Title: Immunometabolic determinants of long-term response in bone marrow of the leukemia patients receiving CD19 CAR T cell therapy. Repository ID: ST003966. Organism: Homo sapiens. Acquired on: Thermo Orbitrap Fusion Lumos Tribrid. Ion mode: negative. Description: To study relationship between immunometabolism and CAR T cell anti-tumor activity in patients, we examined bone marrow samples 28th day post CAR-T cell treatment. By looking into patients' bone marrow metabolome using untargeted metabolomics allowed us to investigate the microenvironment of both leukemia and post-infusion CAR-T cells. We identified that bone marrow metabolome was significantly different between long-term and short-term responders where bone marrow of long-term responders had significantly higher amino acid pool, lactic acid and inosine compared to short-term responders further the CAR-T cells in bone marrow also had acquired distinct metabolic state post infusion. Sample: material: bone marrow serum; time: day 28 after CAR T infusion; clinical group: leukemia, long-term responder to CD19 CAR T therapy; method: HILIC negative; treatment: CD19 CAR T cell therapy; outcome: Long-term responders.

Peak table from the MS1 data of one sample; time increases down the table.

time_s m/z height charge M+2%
395 211.0976 2.6e5 1 -
395 149.0455 2.5e5 - -
395 181.0142 1.6e5 - -
395 127.0764 1.5e5 - -
395 190.0510 1.3e5 - -
395 147.0662 1.3e5 - -
395 197.0819 1.2e5 - -
395 207.0775 1.2e5 - -
395 243.1237 1.2e5 - -
395 144.0454 1.1e5 - -
395 245.1394 1.1e5 - -
395 247.0404 9.4e4 - -
395 277.0694 9.3e4 - -
395 273.9778 8.9e4 - -
395 217.0483 8.6e4 - -
395 227.9732 7.8e4 - -
395 313.0461 7.6e4 - -
395 178.0370 7.5e4 - -
395 95.9760 7.5e4 - -
395 201.9575 7.3e4 - -
396 131.0349 7.8e5 1 -
396 271.9630 5.7e5 1 -
396 187.0976 4.3e5 1 -
396 212.0905 2.4e5 - -
396 202.9290 1.9e5 - -
396 230.0128 9.3e4 - -
396 87.0452 8.2e4 - -
397 173.0819 2.8e5 - -
397 165.1484 1.8e5 - -
397 178.0640 7.7e4 - -
397 105.0162 5.5e5 - -
397 202.1085 1.8e5 - -
398 174.0772 1.3e5 - -
399 128.0717 1.4e5 - -
399 192.0295 8.2e4 - -
399 146.9830 1.7e5 - -
399 226.9964 1.1e5 - -
399 255.8223 7.9e4 - -
399 89.0180 7.6e4 - -
400 168.0600 1.0e5 - -
401 176.0928 1.2e5 - -
401 539.2508 1.1e5 1 -
401 261.1245 9.2e4 - -
402 145.0142 3.5e5 1 -
403 156.0527 6.0e5 1 -
403 155.0098 2.9e5 - -
403 111.0200 2.6e5 - -
403 113.0468 7.8e4 - -
403 199.0585 8.0e5 - -
403 213.8798 7.9e4 - -
404 357.1095 2.9e5 1 -
404 189.0405 1.8e5 1 -
404 112.9891 1.3e5 - -
405 117.9286 3.8e5 1 -
405 88.0405 1.4e5 - -
405 196.9019 8.2e4 - -
406 179.0381 2.2e5 1 -
406 116.9724 2.2e5 - -
406 218.1034 1.2e5 - -
406 173.0042 1.0e5 - -
406 212.0904 7.5e5 1 -
406 208.9346 6.5e5 - -
406 119.0169 5.2e5 1 -
406 210.9315 2.8e5 - -
406 285.9999 2.2e5 1 -
406 286.9120 1.9e5 - -
406 182.0319 1.6e5 - -
406 94.9806 1.4e5 - -
406 290.9689 1.3e5 - -
406 341.9662 1.3e5 1 -
406 118.9268 1.1e5 - -
406 235.9536 1.1e5 - -
406 218.0935 1.0e5 - -
406 288.9091 8.9e4 - -
406 294.0936 8.8e4 - -
406 209.9342 7.9e4 - -
406 188.0460 7.4e4 - -
407 194.9059 9.0e5 - -
407 146.9659 4.3e5 - -
407 195.9058 1.5e5 - -
407 170.8332 7.0e4 - -
407 121.0295 2.0e5 - -
408 114.9340 1.8e5 - -
408 217.0030 4.9e5 - -
408 171.9469 3.6e5 - -
408 181.0367 3.4e5 - -
408 171.0275 2.9e5 - -
408 232.9247 2.1e5 - -
408 115.0036 2.1e5 - -
408 116.0099 1.5e5 - -
408 217.0483 1.0e5 - -
408 174.9340 7.4e4 - -
408 262.0136 7.3e4 - -
409 172.9579 4.1e5 - -
409 98.9719 1.7e5 - -
409 96.9762 1.7e5 - -
409 202.9389 1.5e5 - -
409 236.9529 1.5e5 - -
409 113.9889 1.4e5 - -
409 154.9474 1.1e5 - -
409 174.0019 1.0e5 - -
409 108.9019 9.3e4 - -
409 250.9816 8.9e4 - -
409 87.0200 4.2e5 - -
409 196.9943 2.1e5 - -
409 269.0879 1.3e5 - -
409 162.9569 8.8e4 - -
410 221.0307 4.1e5 - -
410 181.0718 2.8e5 - -
410 132.9463 1.9e5 - -
410 217.0119 1.4e5 - -
411 228.0643 1.5e5 - -
411 328.9007 8.6e4 - -
412 132.9464 2.4e5 - -
412 382.9557 1.6e5 - -
412 338.9293 1.6e5 - -
412 356.9413 1.4e5 - -
412 436.9065 1.1e5 - -
412 134.9436 1.1e5 - -
413 142.9752 8.2e5 1 8
413 646.8774 4.5e5 1 48
413 454.9191 1.9e5 - -
413 394.2520 9.6e4 - -
413 744.8549 9.6e4 - -
413 171.0065 8.2e4 - -
413 552.8970 8.0e4 - -
413 156.7206 7.8e4 - -
413 480.9331 8.5e4 - -
415 210.9626 3.1e5 - -
415 336.9712 2.5e5 - -
415 434.9482 1.6e5 1 22
415 238.9940 1.4e5 - -
415 235.1214 8.8e4 - -
416 184.0979 7.5e5 1 -
416 283.0797 1.4e5 1 -
416 138.0131 1.3e5 - -
416 221.0307 4.5e5 - -
416 159.9653 8.1e4 - -
418 87.0200 7.2e5 1 -
418 160.0615 1.7e5 - -
418 441.9752 8.1e4 - -
419 246.0208 7.8e5 1 8
419 276.0314 1.7e5 1 -
419 248.9953 1.4e5 - -
419 328.1074 9.8e4 - -
419 201.0129 8.1e4 - -
419 189.9760 7.9e4 - -
419 99.0087 7.3e4 - -
419 230.0468 3.9e5 1 5
419 335.0509 1.3e5 - -
419 233.0213 1.2e5 - -
419 221.9763 1.2e5 - -
419 260.0574 1.0e5 - -
419 319.0768 7.4e4 - -
420 90.0278 1.1e6 - -
421 116.9285 9.7e5 - -
421 196.9943 2.8e5 - -
421 144.0666 2.2e5 1 -
421 148.9912 9.4e4 - -
421 138.0196 8.1e4 - -
422 155.0826 2.0e5 - -
422 86.0247 7.5e4 - -
423 75.0087 7.6e5 1 -
423 236.9528 3.3e5 - -
423 98.9719 2.3e5 - -
423 243.9680 1.5e5 - -
423 174.9340 1.0e5 - -
423 123.9020 9.9e4 - -
423 174.9540 8.5e4 - -
423 172.9579 6.4e5 - -
423 146.9659 3.0e5 - -
423 232.9247 2.3e5 - -
423 154.9474 1.7e5 1 37
423 234.9758 1.4e5 - -
423 245.0433 1.4e5 - -
423 174.0020 1.2e5 - -
423 256.9610 1.1e5 - -
423 250.9816 9.5e4 - -
423 262.9896 9.1e4 - -
424 199.0585 6.8e5 - -
424 208.9346 2.3e5 - -
424 89.0304 1.2e5 - -
424 159.9392 1.2e5 - -
424 129.0305 1.1e5 - -
424 210.9314 1.1e5 - -
424 274.0027 8.2e4 - -
424 119.9469 7.9e4 - -
424 114.9340 7.8e4 - -
425 158.9391 1.0e6 1 -
425 194.9059 3.8e5 - -
425 160.0615 1.6e5 - -
425 99.9257 1.3e5 - -
425 272.8832 7.0e4 - -
426 89.0314 7.5e4 - -
426 171.9469 2.4e5 - -
426 117.9286 2.0e5 - -
426 139.0261 9.1e4 - -
426 235.0352 8.6e4 - -
426 271.1035 8.6e4 - -
427 217.0482 5.8e5 1 33
427 143.0349 1.7e5 - -
427 244.0674 1.1e5 - -
427 116.0099 2.5e5 - -
428 133.0506 8.6e5 1 -
428 99.0087 9.1e4 - -
428 313.1143 7.1e4 - -
428 96.9762 1.9e5 - -
429 198.0384 2.2e5 - -
429 296.0987 4.3e5 1 -
429 74.0247 3.8e5 - -
429 173.9939 7.2e4 - -
430 92.9279 7.2e4 - -
431 115.0036 7.3e5 - -
431 116.0099 6.7e5 1 -
431 217.0030 6.2e5 1 -
431 113.9889 1.7e5 - -
432 144.0302 6.8e5 1 -
432 82.0298 1.8e5 - -
432 226.0334 1.1e5 - -
432 126.0196 7.1e5 1 -
432 152.9958 2.8e5 - -
432 114.0196 1.1e5 - -
432 341.9661 9.8e4 - -
432 289.9925 9.5e4 - -
432 281.0616 8.4e4 - -
432 145.0506 7.5e4 - -
433 257.9837 3.2e5 1 -
433 285.9998 1.9e5 - -
433 187.0976 7.7e4 - -
433 146.0822 1.0e6 1 -
433 326.1458 2.7e5 1 -
433 245.9837 2.4e5 - -
433 96.0202 1.9e5 - -
433 228.0853 1.4e5 - -
433 139.0261 1.0e5 - -
433 432.9540 8.2e4 - -
434 88.0041 3.1e5 - -
434 211.0585 2.2e5 - -
434 255.0722 2.1e5 - -
434 268.0674 1.9e5 - -
434 236.0653 1.9e5 1 19
434 221.1546 1.8e5 - -
434 294.1126 1.7e5 2 -
434 236.1054 1.7e5 - -
434 311.1687 1.7e5 1 -
434 299.0984 1.6e5 - -
434 99.0087 1.5e5 - -
434 325.1844 1.4e5 - -
434 191.0197 1.2e5 - -
434 151.0261 1.1e5 - -
434 129.0193 1.1e5 - -
434 309.1710 1.0e5 - -
434 89.0314 8.4e4 - -
434 367.1055 8.0e4 - -
434 324.0937 7.7e4 - -
434 337.0545 7.6e4 - -
434 130.0509 7.6e4 - -
435 154.0622 1.1e6 1 -
435 293.0491 9.9e5 1 -
435 103.0036 8.6e5 - -
435 293.1759 6.9e5 1 -
435 334.1258 5.0e5 1 -
435 353.1025 3.5e5 1 -
435 183.0159 3.3e5 - -
435 94.9806 2.4e5 - -
435 115.0400 2.2e5 - -
435 72.9931 2.2e5 - -
435 254.9610 1.6e5 - -
435 170.0071 1.5e5 - -
435 283.0671 1.4e5 - -
435 348.0156 1.4e5 - -
435 293.0812 1.4e5 - -
435 297.2435 1.3e5 - -
435 147.0663 1.3e5 - -
435 320.9971 1.3e5 - -
435 282.1110 1.2e5 - -
435 192.0294 1.2e5 - -
435 142.0509 1.1e5 - -
435 345.0522 8.6e4 - -
435 300.0573 8.5e4 - -
435 403.0004 8.4e4 - -
435 267.0722 8.3e4 - -
435 339.2001 8.1e4 - -
435 365.1921 8.1e4 - -
435 358.9462 8.0e4 - -
435 276.9428 7.8e4 - -
435 401.0758 7.6e4 - -
435 253.0565 7.2e4 - -
435 299.0061 7.1e4 - -
435 119.0170 9.8e5 1 -
435 87.0088 9.7e5 1 -
435 131.0349 9.6e5 - -
435 85.0295 6.7e5 1 -
435 149.0455 4.4e5 - -
435 359.1197 3.9e5 - -
435 95.0138 3.4e5 - -
435 155.0018 3.0e5 - -
435 125.0243 2.9e5 - -
435 314.0916 2.4e5 - -
435 179.0633 1.7e5 - -
435 83.0138 1.5e5 - -
435 179.0652 1.0e5 - -
435 345.0156 9.6e4 - -
436 123.1157 1.0e6 - -
436 179.0383 4.4e5 1 -
436 244.1461 1.5e5 - -
436 303.1790 1.4e5 - -
436 107.0350 1.2e5 - -
436 99.0451 9.0e4 - -
436 262.1568 8.9e4 - -
436 180.0666 7.7e5 - -
436 143.9914 1.7e5 - -
436 125.1189 1.6e5 - -
436 171.0663 8.5e4 - -
437 616.1416 9.0e5 1 -
437 216.0311 6.8e5 - -
437 194.9887 5.4e5 - -
437 698.1449 5.4e5 - -
437 262.0696 5.2e5 - -
437 362.0810 4.9e5 - -
437 280.0777 3.9e5 - -
437 444.0843 3.5e5 - -
437 205.1187 3.2e5 - -
437 134.0281 2.5e5 - -
437 202.0485 2.2e5 - -
437 284.0517 1.8e5 - -
437 380.0374 1.8e5 - -
437 366.0547 1.4e5 - -
437 141.2465 1.5e5 - -
438 320.0587 3.3e5 - -
438 280.9787 3.1e5 - -
438 129.0419 2.7e5 - -
438 402.0620 2.6e5 - -
438 201.0380 2.6e5 - -
438 113.0469 2.0e5 - -
438 278.0626 1.6e5 - -
439 178.2960 1.1e6 - -
439 321.0803 1.0e6 - -
439 114.0560 6.1e5 - -
439 196.0591 5.7e5 - -
439 238.0558 5.5e5 - -
439 442.0686 2.8e5 - -
439 139.2355 2.1e5 - -
439 253.0306 1.1e6 - -
439 116.9725 6.9e5 - -
439 362.9820 5.6e5 - -
439 140.7872 4.8e5 - -
439 499.0402 4.8e5 - -
439 537.0170 4.7e5 - -
439 403.0832 3.3e5 - -
439 360.0658 3.0e5 - -
439 619.0219 2.8e5 - -
439 118.9696 2.7e5 - -
439 524.0710 1.9e5 - -
439 99.0063 1.3e5 - -
440 209.0042 4.6e5 - -
440 305.0554 4.1e5 - -
440 305.0614 3.2e5 - -
440 157.0120 2.5e5 - -
440 444.9860 2.4e5 - -
440 581.0439 2.2e5 - -
440 417.0372 9.2e5 - -
440 117.2596 2.3e5 - -
440 127.9964 1.6e5 - -
440 142.0165 1.5e5 - -
441 455.0138 7.5e5 - -
441 155.0326 5.2e5 - -
441 82.0033 4.5e5 - -
441 70.3378 4.4e5 - -
441 141.2484 3.7e5 - -
441 185.0432 2.4e5 - -
441 117.2573 2.2e5 - -
441 76.2571 4.7e5 - -
441 96.7583 3.7e5 - -
441 286.0167 3.0e5 - -
441 319.0385 2.4e5 - -
441 70.3390 2.3e5 - -
441 79.4507 1.3e5 - -
442 97.0267 1.5e5 - -
442 370.0167 1.1e6 - -
442 452.0200 1.0e6 - -
442 288.0136 7.7e5 - -
442 76.2557 4.6e5 - -
442 96.7564 3.9e5 - -
442 401.0416 2.8e5 - -
443 79.9574 3.4e5 - -
444 238.0932 7.6e5 - -
444 261.0592 4.9e5 - -
444 153.0170 2.8e5 - -
444 240.0806 1.9e5 - -
444 181.0604 1.4e5 - -
444 359.1196 2.4e5 - -
444 162.0491 1.7e5 - -
444 343.0622 1.5e5 - -
444 83.0138 1.4e5 - -
445 201.0380 2.4e5 - -
445 116.0354 1.3e5 - -
445 304.1853 1.2e5 - -
445 293.0484 2.6e5 - -
445 123.1156 7.9e4 - -
